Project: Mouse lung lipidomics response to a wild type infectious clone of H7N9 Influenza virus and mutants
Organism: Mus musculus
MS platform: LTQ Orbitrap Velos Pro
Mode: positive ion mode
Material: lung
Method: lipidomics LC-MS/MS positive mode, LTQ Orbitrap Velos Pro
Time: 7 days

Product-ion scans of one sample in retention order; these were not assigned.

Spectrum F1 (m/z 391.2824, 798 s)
(148.973,999) (279.110,977) (113.080,361) (261.058,270) (166.986,253)
(373.365,74) (346.296,21)

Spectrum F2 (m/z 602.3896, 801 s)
(544.450,999) (542.463,495) (584.447,381) (585.491,290) (543.407,221)
(594.129,132) (539.458,125) (557.000,98) (509.328,72) (505.540,67)
(571.678,67) (517.396,67) (566.079,62) (541.265,55) (503.054,54)
(526.281,53) (504.391,52) (567.531,50) (545.445,50) (558.385,49)
(472.248,47) (570.323,43) (495.486,41) (528.655,39) (421.429,38)
(177.166,34) (241.217,34) (419.337,34)

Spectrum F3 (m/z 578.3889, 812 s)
(520.419,999) (479.274,939) (560.309,499) (561.388,329) (515.364,155)
(518.257,132) (184.058,127) (265.252,121) (533.391,117) (532.669,106)
(504.675,103) (522.314,102) (437.396,101) (530.405,100) (485.322,86)
(540.980,86) (503.442,86) (327.279,82) (535.384,78) (266.265,74)
(555.950,72) (547.598,72) (543.460,71) (567.846,70) (497.516,68)
(519.409,66) (480.264,60) (273.116,57)

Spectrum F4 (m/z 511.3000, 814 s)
(493.316,999) (466.350,700) (465.428,430) (494.418,346) (451.323,226)
(444.407,216) (339.386,175) (448.401,171) (475.242,169) (452.207,88)
(367.003,83) (453.370,71) (384.924,67) (371.020,67) (476.230,65)
(449.234,57) (284.173,54) (325.966,53) (298.160,53) (502.907,53)
(373.405,52) (502.264,52) (378.185,48) (420.219,45) (381.270,45)
(426.158,43) (437.304,43) (283.180,43)

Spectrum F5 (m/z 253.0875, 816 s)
(235.185,999) (211.030,402) (195.023,274) (217.212,202) (193.174,182)
(197.162,77) (175.079,61) (236.090,59) (151.171,55) (168.963,47)
(155.103,42) (209.198,39) (137.175,31) (141.081,29) (177.111,29)
(211.956,28) (179.139,24) (225.207,22)

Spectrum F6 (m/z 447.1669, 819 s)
(335.118,999) (391.084,880) (279.059,231) (431.072,202) (271.162,156)
(258.969,147) (215.082,110) (289.150,93) (222.982,90) (141.136,69)
(241.017,55) (177.087,45) (159.004,38) (429.278,37) (307.165,34)
(243.188,23) (428.436,22) (85.114,22)

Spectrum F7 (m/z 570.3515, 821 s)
(552.382,999) (184.030,718) (553.476,242) (385.266,131) (509.271,82)
(525.443,30) (412.204,27) (371.301,20)

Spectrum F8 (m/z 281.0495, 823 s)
(263.186,999) (221.081,518) (245.173,259) (235.268,175) (264.202,139)
(262.239,72) (239.258,38) (253.201,36) (137.164,34) (179.182,34)
(161.148,33) (175.175,28) (169.050,27) (206.983,27) (223.057,27)
(246.166,25) (109.053,24) (155.174,22) (153.199,22)

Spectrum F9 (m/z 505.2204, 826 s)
(445.260,999) (104.106,300) (446.230,290) (444.255,216) (163.014,157)
(260.808,142) (124.998,135) (205.073,131) (432.247,130) (364.280,124)
(117.876,123) (399.385,117) (217.029,113) (424.393,113) (349.691,107)
(156.907,102)

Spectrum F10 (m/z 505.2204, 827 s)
(487.337,999) (488.319,897) (445.253,223) (362.272,153) (364.248,151)
(486.358,137) (363.321,97) (485.271,81) (446.209,76) (444.275,66)
(442.391,63) (489.190,46) (462.340,44) (283.200,41) (270.995,40)
(447.108,37) (460.375,33) (469.158,30) (341.334,29) (449.283,26)
(361.291,25) (443.293,25) (429.257,25) (280.975,20) (441.511,20)
(417.064,20)

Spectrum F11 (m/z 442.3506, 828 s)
(397.328,999) (239.240,583) (383.325,477) (144.980,218) (424.347,209)
(271.155,193) (379.367,147) (221.177,134) (425.375,128) (270.264,118)
(263.203,100) (365.320,83) (316.253,78) (281.258,67) (109.121,65)
(165.151,60) (137.106,59) (242.271,50) (123.127,46) (407.270,39)
(361.338,34) (288.293,31) (382.352,31) (315.250,31) (111.100,29)
(337.291,28) (299.316,28) (398.182,26)

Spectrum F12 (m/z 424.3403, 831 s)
(245.206,999) (407.400,831) (365.300,824) (263.227,667) (406.309,598)
(379.275,479) (361.334,366) (230.212,365) (283.198,350) (269.256,320)
(309.215,319) (295.206,305) (281.242,281) (241.191,262) (175.214,254)
(179.224,249) (157.056,229) (255.232,220) (161.113,199) (189.053,196)
(163.138,193) (267.176,161) (203.249,148) (378.335,148) (213.164,130)
(149.084,116) (144.139,114) (193.162,109)

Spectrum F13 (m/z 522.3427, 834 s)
(504.376,999) (503.391,592) (184.053,263) (185.025,95) (461.251,88)
(186.031,46) (502.396,45) (505.328,22)

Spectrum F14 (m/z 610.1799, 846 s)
(355.068,999) (285.008,367) (184.072,350) (221.083,303) (299.060,213)
(149.044,180) (281.049,161) (239.093,156) (400.983,120) (415.034,99)
(418.993,71) (425.324,51) (266.998,47) (344.974,47) (167.054,43)
(225.042,25)

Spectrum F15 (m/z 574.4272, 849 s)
(529.428,999) (389.284,118) (403.235,117) (556.352,74) (335.257,48)
(291.280,47) (528.530,39) (511.322,29) (530.489,25) (557.385,20)

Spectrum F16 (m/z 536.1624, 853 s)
(299.060,999) (281.050,749) (149.044,525) (415.034,457) (344.974,235)
(184.072,155) (167.054,134) (359.026,128) (221.083,108) (341.016,98)
(223.062,98) (326.964,58) (239.094,56) (104.106,52) (195.002,47)
(225.041,42) (147.065,34) (355.068,25) (341.304,24)

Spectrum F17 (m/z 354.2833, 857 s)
(103.049,999) (175.035,735) (337.226,394) (336.324,143) (309.193,50)
(267.010,25)

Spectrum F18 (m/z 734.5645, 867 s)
(183.931,999) (549.466,265) (716.461,132) (671.438,41) (717.312,40)
(636.548,26) (496.414,25) (698.249,23) (674.395,22) (618.546,21)
(675.375,21) (572.233,20)

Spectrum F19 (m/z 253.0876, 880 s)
(235.133,999) (211.009,524) (195.022,358) (217.114,217) (207.166,155)
(197.055,119) (192.994,78) (225.178,67) (236.150,57) (137.130,56)
(111.132,56) (169.017,54) (141.114,38) (174.966,36) (181.064,36)
(151.166,35) (165.147,31) (123.102,28) (127.061,25) (189.130,22)

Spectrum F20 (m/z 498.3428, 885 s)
(184.072,999) (185.076,382) (186.077,298) (104.107,66) (480.333,32)
(498.342,25) (105.110,22)

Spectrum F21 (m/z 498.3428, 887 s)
(480.367,999) (184.026,759) (185.021,345) (186.026,271) (481.223,41)
(478.348,35) (479.374,32) (443.100,26) (453.451,25) (435.334,24)

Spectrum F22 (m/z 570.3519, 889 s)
(552.408,999) (553.458,552) (184.003,479) (385.266,192) (507.484,46)
(509.368,43) (525.445,40) (371.264,38) (465.350,36) (311.316,26)
(184.964,23) (489.346,20) (483.304,20)

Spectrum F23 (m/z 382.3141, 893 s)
(103.053,999) (175.034,569) (364.404,315) (365.253,265) (337.282,162)
(319.215,76) (322.244,70) (346.243,69) (327.138,64) (336.657,54)
(340.221,43) (179.088,34) (184.100,31) (248.236,31) (130.981,30)
(228.133,26) (178.102,26) (306.327,25) (338.229,23) (210.242,23)
(97.085,22) (255.121,21) (266.150,21) (309.197,20) (298.038,20)

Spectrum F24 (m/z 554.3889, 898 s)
(496.337,999) (509.427,824) (536.365,471) (537.495,414) (413.304,287)
(491.385,235) (327.278,127) (497.364,111) (473.348,92) (498.310,85)
(518.384,62) (524.348,60) (184.039,56) (412.380,53) (495.276,52)
(519.396,46) (408.269,44) (437.323,43) (372.390,38) (242.239,38)
(411.478,38) (545.399,37) (215.066,35) (258.100,35) (494.349,34)
(443.328,34) (393.219,34) (478.430,33)

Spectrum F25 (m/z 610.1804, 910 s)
(355.068,999) (184.072,437) (285.008,385) (221.083,323) (299.060,226)
(149.044,209) (281.050,156) (400.982,149) (239.093,142) (415.034,91)
(418.993,73) (344.974,63) (266.997,50) (167.054,44) (425.323,44)
(268.977,27) (489.053,22) (225.041,22)

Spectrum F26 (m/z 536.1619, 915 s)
(299.060,999) (281.049,796) (149.044,597) (415.034,458) (344.974,245)
(359.026,158) (167.054,127) (221.083,126) (195.002,100) (341.016,98)
(223.062,96) (239.093,65) (326.963,60) (341.303,47) (225.041,44)
(176.991,38) (147.064,36) (184.072,34) (395.276,30) (503.105,28)
(355.066,23)

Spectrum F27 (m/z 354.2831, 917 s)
(103.059,999) (175.024,685) (337.175,376) (336.228,84) (309.255,57)
(308.161,25) (266.947,24)

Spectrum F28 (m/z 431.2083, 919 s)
(431.209,999) (98.984,302) (225.043,159) (208.952,90) (225.066,67)
(161.072,44) (95.025,44) (210.949,42) (337.191,39) (361.025,23)
(311.293,21) (140.986,18) (281.129,17) (343.014,16) (320.917,14)
(149.043,8) (161.095,7)

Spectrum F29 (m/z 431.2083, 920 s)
(320.900,999) (225.015,679) (318.896,480) (343.097,386) (375.189,215)
(413.282,190) (311.297,147) (237.025,130) (337.209,120) (208.880,120)
(386.245,88) (368.266,82) (319.982,77) (341.021,73) (312.349,66)
(140.996,58) (385.402,55) (321.913,54) (211.057,46) (161.018,43)
(344.079,41) (281.201,41) (395.349,35) (414.305,33) (98.961,30)
(367.311,29) (371.088,27) (313.108,26)

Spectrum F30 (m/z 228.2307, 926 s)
(210.137,999) (211.218,579) (192.121,299) (193.224,222) (168.056,184)
(170.174,157) (183.082,90) (187.214,84) (88.093,62) (172.036,53)
(169.189,50) (112.023,43) (157.167,40) (186.159,39) (115.076,33)
(128.100,28) (150.118,27) (194.203,27) (182.195,22) (127.115,21)
(130.022,20)

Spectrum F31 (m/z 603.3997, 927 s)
(545.400,999) (518.357,810) (585.482,88) (586.418,63) (544.467,49)
(519.350,38) (341.222,29) (265.307,28)

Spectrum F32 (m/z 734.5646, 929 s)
(183.983,999) (549.489,212) (716.431,120) (717.448,29) (698.437,26)
(496.303,25) (676.582,21) (540.373,20)

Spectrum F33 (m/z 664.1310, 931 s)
(608.455,999) (646.435,920) (607.434,705) (647.558,577) (479.454,515)
(518.324,365) (645.494,333) (184.042,254) (618.381,242) (601.378,227)
(621.586,222) (552.390,173) (523.611,162) (628.247,162) (604.459,135)
(619.433,132) (605.425,118) (564.502,102) (589.385,101) (577.383,99)
(566.506,95) (478.798,91) (606.583,88) (551.424,82) (629.575,81)
(549.468,79) (413.307,73) (534.298,72)

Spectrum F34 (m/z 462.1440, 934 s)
(290.282,999) (308.292,619) (434.155,421) (444.285,325) (100.112,204)
(388.257,155) (341.015,67) (359.024,66) (433.154,63) (341.304,61)
(121.100,45) (95.085,45) (155.008,40) (378.092,38) (244.997,38)
(135.115,37) (215.239,33) (109.100,33) (203.843,32) (389.727,29)
(247.244,28) (223.934,27) (321.031,27) (223.185,26) (90.092,25)
(109.872,25) (135.981,24) (114.036,22)

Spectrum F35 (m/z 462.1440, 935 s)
(444.401,999) (445.151,939) (308.298,256) (434.124,131) (443.479,74)
(399.132,72) (417.321,56) (247.170,41) (406.176,38) (426.297,26)
(363.208,25) (336.264,24)

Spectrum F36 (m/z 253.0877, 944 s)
(235.156,999) (211.059,462) (195.083,346) (217.260,184) (207.180,154)
(192.996,84) (168.973,84) (197.169,67) (123.104,64) (225.012,56)
(109.130,53) (209.214,49) (236.124,46) (177.090,39) (111.087,34)
(165.006,33) (113.044,26) (147.073,25) (181.144,23) (127.015,21)
(175.103,20)

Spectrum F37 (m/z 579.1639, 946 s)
(549.198,999) (561.319,149) (523.056,120) (433.234,112) (335.211,85)
(519.364,73) (279.130,37) (323.043,37) (322.040,33) (497.064,28)
(560.630,25) (271.258,23) (550.117,21)

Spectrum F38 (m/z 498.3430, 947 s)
(480.384,999) (479.386,571) (184.022,307) (185.023,120) (104.065,85)
(186.013,71) (478.386,44) (105.095,32)

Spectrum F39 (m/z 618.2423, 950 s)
(574.407,999) (600.171,204) (478.315,168) (225.909,149) (601.281,76)
(305.939,65) (575.078,56) (183.944,49) (559.303,40) (549.388,38)
(558.343,31) (345.959,31) (477.373,31) (516.399,27)

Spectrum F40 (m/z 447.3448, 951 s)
(431.126,999) (289.167,812) (141.062,683) (307.282,334) (429.408,246)
(85.109,202) (430.397,100) (391.281,69) (149.072,61) (411.461,58)
(384.115,57) (402.277,53) (432.254,53) (388.301,42) (389.398,41)
(123.119,33) (279.140,30) (165.203,24) (403.388,23) (343.253,23)
(405.241,23) (297.143,22) (305.332,21) (275.177,21) (438.459,20)

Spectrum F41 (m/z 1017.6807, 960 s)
(522.374,999) (496.365,949) (625.484,396) (478.353,156) (504.402,116)
(510.449,81) (679.427,76) (536.451,61) (958.697,21)

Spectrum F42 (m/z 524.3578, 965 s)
(184.072,999) (104.106,139) (185.076,136) (186.077,100) (496.230,43)
(478.325,38) (496.335,35) (281.999,29)

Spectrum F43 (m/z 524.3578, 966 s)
(183.985,999) (506.360,949) (505.376,363) (184.990,301) (185.984,152)
(478.325,66) (496.418,59) (479.345,57) (339.317,49) (504.472,31)
(507.204,23) (461.145,20)

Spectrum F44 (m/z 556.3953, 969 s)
(498.388,999) (415.288,453) (538.356,390) (539.464,389) (497.368,265)
(493.420,200) (511.312,190) (433.412,109) (184.013,103) (475.406,84)
(521.366,84) (496.342,64) (547.670,61) (413.215,53) (371.269,42)
(469.311,38) (512.555,35) (488.659,33) (453.407,31) (506.326,30)
(499.113,29) (492.425,28) (425.332,28) (467.402,28) (510.426,27)
(548.462,26) (471.143,26) (313.311,26)

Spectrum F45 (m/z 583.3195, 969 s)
(184.072,999) (185.076,363) (186.077,352) (104.106,139) (155.009,109)
(314.275,85) (478.067,79) (205.252,68) (470.131,61) (317.342,60)
(502.761,60) (523.773,55) (241.775,52) (229.209,51) (478.659,51)
(156.185,50)

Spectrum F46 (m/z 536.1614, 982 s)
(299.060,999) (281.050,808) (149.044,559) (415.034,476) (344.974,239)
(359.027,153) (167.054,126) (221.083,121) (223.062,110) (341.016,103)
(184.072,81) (239.094,60) (326.964,54) (104.106,53) (225.041,42)
(147.065,32) (355.067,24) (503.102,23)

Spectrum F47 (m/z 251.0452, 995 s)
(233.171,999) (215.211,256) (175.038,110) (234.175,73) (207.235,63)
(163.198,57) (109.117,54) (177.145,48) (223.200,48) (137.134,41)
(113.133,40) (193.211,40) (125.162,35) (151.104,34) (149.198,28)
(197.114,28) (119.111,24) (115.144,23) (192.013,22) (187.127,21)

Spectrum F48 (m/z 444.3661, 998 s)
(385.317,999) (367.271,578) (399.277,427) (144.975,384) (381.274,341)
(426.283,323) (265.222,252) (283.263,197) (247.245,155) (427.340,145)
(373.276,127) (269.208,123) (386.300,111) (255.196,95) (363.168,89)
(311.265,78) (239.104,75) (157.104,72) (297.310,71) (345.324,65)
(368.289,62) (226.961,60) (281.048,56) (339.302,55) (435.787,49)
(123.032,44) (356.186,41) (303.265,40)

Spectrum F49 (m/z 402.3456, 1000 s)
(342.288,999) (343.266,674) (283.299,489) (240.213,151) (341.296,144)
(357.214,107) (85.013,99) (384.349,88) (339.202,60) (239.238,59)
(241.275,51) (385.346,42) (86.049,32) (344.175,23)

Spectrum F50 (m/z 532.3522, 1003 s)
(487.337,999) (391.347,374) (431.266,190) (514.367,78) (389.340,71)
(390.334,53) (515.455,36) (473.360,34)

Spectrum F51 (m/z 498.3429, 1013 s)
(480.389,999) (437.242,183) (184.025,169) (479.428,81) (185.036,72)
(186.014,63) (481.368,59) (104.085,51) (478.360,36) (435.386,34)
(453.405,29)
